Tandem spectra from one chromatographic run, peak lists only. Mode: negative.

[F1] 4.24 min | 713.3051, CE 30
61.9872 3
78.9609 5
152.9935 6
171.0066 17
485.2711 45
651.3727 9
713.3105 100

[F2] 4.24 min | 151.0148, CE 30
59.0136 100

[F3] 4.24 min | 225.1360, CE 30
59.0129 100

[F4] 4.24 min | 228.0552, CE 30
59.0136 45
130.0905 100

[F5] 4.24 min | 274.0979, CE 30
61.9933 54
130.0873 100
132.9770 18

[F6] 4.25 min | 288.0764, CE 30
130.0872 100
226.0360 8
226.0448 2

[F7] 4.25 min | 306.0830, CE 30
147.0425 47
164.0666 100

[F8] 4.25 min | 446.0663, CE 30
59.0120 3
130.0857 5
288.0772 100

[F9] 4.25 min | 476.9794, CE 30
301.0053 27
318.9968 14
334.9771 100
416.9446 32

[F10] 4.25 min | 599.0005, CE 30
374.9894 100
536.7971 90

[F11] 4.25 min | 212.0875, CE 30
130.0872 100

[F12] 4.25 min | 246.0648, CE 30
59.0149 36
61.9908 49
98.9764 100
130.0841 88

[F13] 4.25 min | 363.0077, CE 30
59.0131 40
220.9890 100

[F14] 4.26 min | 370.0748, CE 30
59.0163 34
288.0684 100
291.9242 25

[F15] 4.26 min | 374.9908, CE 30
59.0144 17
156.9800 3
173.0132 22
217.0021 100

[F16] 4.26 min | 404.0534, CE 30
61.9889 26
225.1356 100
340.9764 62

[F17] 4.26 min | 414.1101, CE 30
272.0977 100

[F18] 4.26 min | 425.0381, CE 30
61.9872 6
201.0261 100
265.1462 34

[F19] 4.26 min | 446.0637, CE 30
59.0158 5
130.0872 29
217.0070 18
288.0766 100

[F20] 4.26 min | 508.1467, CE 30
141.0210 25
221.0547 6
241.0736 100

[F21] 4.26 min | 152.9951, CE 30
78.9596 100

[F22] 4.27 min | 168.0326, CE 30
79.9553 100

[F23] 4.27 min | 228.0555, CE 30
61.9900 100

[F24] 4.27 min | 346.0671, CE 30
59.0152 84
153.9932 34
201.0250 77
202.0290 97
214.9704 100

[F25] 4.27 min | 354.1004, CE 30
130.0857 100

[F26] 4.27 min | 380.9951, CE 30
59.0154 23
217.0029 100
260.9154 61
260.9618 24

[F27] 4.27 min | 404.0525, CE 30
59.0115 59
207.1240 83
226.0367 29
284.9674 97
300.9529 100

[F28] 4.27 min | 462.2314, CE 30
59.0147 13
125.1007 5
151.0789 5
169.0846 44
169.0988 17
218.1049 34
388.2054 100

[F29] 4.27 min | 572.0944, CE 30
61.9883 13
151.0065 20
430.0740 100
430.0863 33

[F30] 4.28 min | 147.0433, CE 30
61.9889 100

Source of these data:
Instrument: ABI Sciex 6600 TripleTOF
Run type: pooled QC
Method: HILIC, negative mode
Run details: material: Holobiont; chromatography: HILIC; ACQUITY UPLC BEH Amide (100 x 2.1mm,1.7um); sample source: holobiont
Project: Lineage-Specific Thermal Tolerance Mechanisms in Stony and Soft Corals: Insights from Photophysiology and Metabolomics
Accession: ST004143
